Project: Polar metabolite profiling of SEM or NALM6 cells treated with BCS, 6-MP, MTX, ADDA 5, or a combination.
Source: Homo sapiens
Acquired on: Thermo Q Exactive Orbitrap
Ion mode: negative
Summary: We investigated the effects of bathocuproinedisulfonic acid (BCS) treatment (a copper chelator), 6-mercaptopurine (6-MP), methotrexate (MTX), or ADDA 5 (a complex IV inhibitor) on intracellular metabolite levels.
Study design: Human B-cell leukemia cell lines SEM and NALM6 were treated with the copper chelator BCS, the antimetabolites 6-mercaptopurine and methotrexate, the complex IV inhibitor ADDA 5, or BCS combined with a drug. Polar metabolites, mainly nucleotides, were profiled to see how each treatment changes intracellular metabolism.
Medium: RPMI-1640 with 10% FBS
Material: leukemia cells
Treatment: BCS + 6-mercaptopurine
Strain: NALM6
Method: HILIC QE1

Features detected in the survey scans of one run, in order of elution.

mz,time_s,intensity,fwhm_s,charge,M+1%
276.988,449,8.4e5,4,-,-
142.015,449,8.2e5,26,-,-
451.091,449,8.2e5,4,-,-
426.938,449,7.7e5,5,-,-
331.089,449,7.4e5,5,-,-
352.058,449,7.1e5,4,-,-
392.037,449,7.1e5,4,1,41
586.993,449,6.3e5,6,1,29
391.090,449,6.2e5,5,-,-
222.992,449,6.2e5,5,-,-
222.999,449,5.9e5,13,-,-
269.880,449,5.5e5,5,-,-
318.053,449,5.5e5,4,-,-
139.015,449,5.1e5,8,-,-
350.993,449,5.1e5,7,-,-
244.023,449,5.1e5,8,-,-
337.015,449,4.8e5,5,-,-
248.078,449,4.7e5,10,-,-
245.972,449,4.6e5,4,-,-
208.986,451,3.9e6,19,-,-
183.007,451,3.5e6,14,-,-
152.996,451,1.4e6,14,-,-
185.004,451,1.0e6,13,-,-
85.004,451,9.6e5,19,-,-
153.031,451,5.0e5,24,-,-
200.998,451,4.6e5,23,-,-
83.025,454,4.6e5,13,-,-
197.808,456,2.9e6,10,-,-
214.997,456,2.9e6,5,-,-
139.985,456,2.7e6,11,-,-
117.019,456,2.1e6,10,-,-
145.010,456,2.1e6,5,-,-
195.811,456,2.0e6,10,-,-
160.842,456,1.7e6,5,-,-
209.031,456,1.7e6,6,-,-
162.839,456,1.6e6,5,-,-
233.067,456,1.5e6,5,-,-
199.805,456,1.5e6,10,-,-
335.044,456,1.4e6,10,-,-
158.994,456,1.3e6,5,-,-
307.031,456,1.2e6,4,-,-
210.983,456,1.2e6,19,-,-
226.013,456,1.2e6,4,-,-
271.058,456,1.2e6,4,1,13
165.033,456,9.3e5,6,-,-
162.013,456,8.5e5,5,-,-
193.036,456,7.4e5,8,-,-
145.006,456,7.2e5,6,-,-
161.995,456,6.9e5,5,-,-
116.983,456,6.5e5,5,-,-
119.035,456,6.0e5,6,-,-
162.987,456,5.9e5,5,-,-
145.023,456,5.8e5,10,-,-
171.041,456,5.5e5,8,-,-
349.999,456,5.5e5,7,-,-
325.042,456,5.4e5,4,-,-
164.028,456,5.3e5,5,-,-
189.004,456,4.7e5,5,-,-
343.043,459,7.1e6,11,1,13
265.057,459,6.0e6,10,1,10
320.063,459,2.4e6,12,-,-
88.988,459,2.2e6,14,-,-
353.054,459,1.8e6,11,-,-
255.993,459,1.8e6,5,-,-
540.055,459,1.5e6,8,1,13
291.073,459,1.4e6,17,-,-
169.062,459,1.4e6,16,-,-
383.065,459,1.3e6,6,-,-
346.057,459,1.2e6,15,-,-
130.051,459,1.1e6,18,-,-
276.073,459,1.1e6,12,1,13
439.091,459,1.0e6,6,1,22
152.989,459,1.0e6,27,-,-
154.999,459,1.0e6,19,-,-
280.029,459,9.0e5,3,-,-
170.010,459,8.9e5,27,-,-
80.965,459,8.6e5,6,-,-
698.080,459,8.0e5,7,1,39
402.014,459,7.8e5,10,1,11
133.041,459,6.3e5,10,-,-
139.051,459,6.1e5,15,-,-
199.073,459,5.8e5,16,-,-
350.976,459,5.6e5,3,-,-
164.057,459,5.4e5,11,-,-
322.981,459,5.4e5,6,-,-
165.035,459,5.2e5,5,-,-
576.032,459,4.9e5,9,-,-
275.014,459,4.9e5,4,-,-
183.013,459,4.8e5,13,-,-
92.048,459,4.8e5,6,-,-
198.004,459,4.6e5,18,-,-
262.057,459,4.6e5,3,-,-
252.034,459,4.6e5,6,-,-
436.082,459,4.6e5,12,-,-
351.038,459,4.6e5,13,-,-
454.058,459,4.5e5,10,-,-
149.036,461,2.0e6,15,-,-
307.049,462,1.3e6,8,1,8
419.065,462,5.0e5,8,-,-
563.950,467,5.6e6,4,1,22
245.031,467,5.3e6,4,1,12
257.982,467,5.2e6,13,-,-
151.004,467,4.9e6,8,-,-
127.051,467,4.8e6,10,-,-
383.986,467,3.5e6,4,1,14
217.047,467,3.4e6,10,-,-
349.059,467,2.8e6,4,-,-
89.025,467,2.3e6,10,-,-
435.079,467,2.3e6,12,-,-
335.017,467,2.2e6,9,1,15
137.036,467,2.1e6,18,-,-
337.042,467,1.9e6,6,1,10
247.046,467,1.9e6,4,-,-
106.996,467,1.9e6,8,-,-
335.063,467,1.8e6,4,-,-
85.030,467,1.8e6,10,-,-
123.999,467,1.6e6,18,-,-
151.051,467,1.6e6,16,-,-
141.020,467,1.5e6,19,-,-
133.014,467,1.5e6,10,-,-
662.104,467,1.2e6,12,1,24
266.089,467,1.2e6,4,-,-
203.020,467,1.2e6,10,-,-
277.057,467,1.2e6,4,-,-
259.985,467,1.1e6,9,-,-
364.992,467,1.1e6,9,-,-
80.965,467,1.1e6,10,-,-
302.052,467,1.1e6,4,-,-
263.041,467,1.0e6,4,-,-
261.062,467,1.0e6,12,-,-
130.015,467,1.0e6,11,-,-
121.041,467,9.9e5,13,-,-
155.993,467,9.8e5,16,-,-
110.025,467,9.8e5,23,-,-
136.040,467,9.2e5,19,-,-
181.992,467,9.2e5,16,-,-
703.997,467,9.1e5,10,-,-
123.009,467,9.0e5,10,-,-
249.026,467,8.7e5,4,-,-
109.041,467,8.7e5,19,-,-
100.041,467,7.9e5,11,-,-
166.015,467,7.7e5,11,-,-
333.028,467,7.2e5,4,-,-
212.003,467,7.0e5,15,-,-
334.077,467,7.0e5,4,-,-
226.013,467,7.0e5,6,-,-
308.982,467,6.9e5,9,-,-
292.068,467,6.7e5,6,-,-
167.005,467,6.6e5,16,-,-
320.965,467,6.6e5,4,-,-
110.991,467,6.2e5,19,-,-
319.049,467,6.1e5,4,-,-
172.025,467,6.1e5,24,-,-
251.078,467,5.9e5,4,-,-
348.063,467,5.7e5,6,-,-
88.041,467,5.6e5,8,-,-
125.036,467,5.6e5,8,-,-
274.058,467,5.5e5,3,-,-
179.020,467,5.5e5,8,-,-
287.042,467,5.5e5,12,-,-
377.074,467,5.4e5,4,-,-
195.051,467,5.2e5,10,-,-
135.057,467,5.1e5,18,-,-
248.974,467,5.1e5,5,-,-
146.059,467,5.0e5,8,-,-
174.041,467,5.0e5,16,-,-
137.025,467,4.8e5,18,-,-
179.056,467,4.7e5,6,-,-
293.176,467,4.6e5,9,-,-
229.036,467,4.6e5,5,-,-
212.057,467,4.6e5,15,-,-
454.058,467,4.5e5,3,-,-
281.471,468,7.7e5,5,2,36
175.016,469,2.6e6,6,-,-
278.999,469,1.2e6,8,-,-
83.014,469,1.0e6,10,-,-
316.036,469,7.0e5,5,-,-
132.868,469,5.5e5,6,-,-
232.984,469,4.9e5,6,-,-
260.994,469,4.8e5,9,-,-
257.982,472,6.4e6,3,1,12
245.031,472,5.1e6,3,-,-
226.997,472,3.6e6,4,-,-
249.062,472,3.2e6,3,-,-
374.042,472,3.1e6,4,-,-
331.073,472,3.1e6,8,-,-
71.014,472,2.5e6,11,-,-
247.046,472,2.2e6,4,1,9
343.042,472,2.1e6,4,-,-
265.057,472,2.1e6,4,-,-
322.022,472,2.0e6,3,1,12
317.033,472,1.7e6,5,1,10
231.063,472,1.6e6,5,-,-
320.063,472,1.5e6,3,-,-
456.025,472,1.2e6,4,1,21
229.977,472,1.1e6,4,-,-
228.994,472,1.1e6,4,-,-
271.005,472,9.1e5,3,-,-
235.046,472,8.6e5,4,-,-
320.965,472,8.5e5,4,-,-
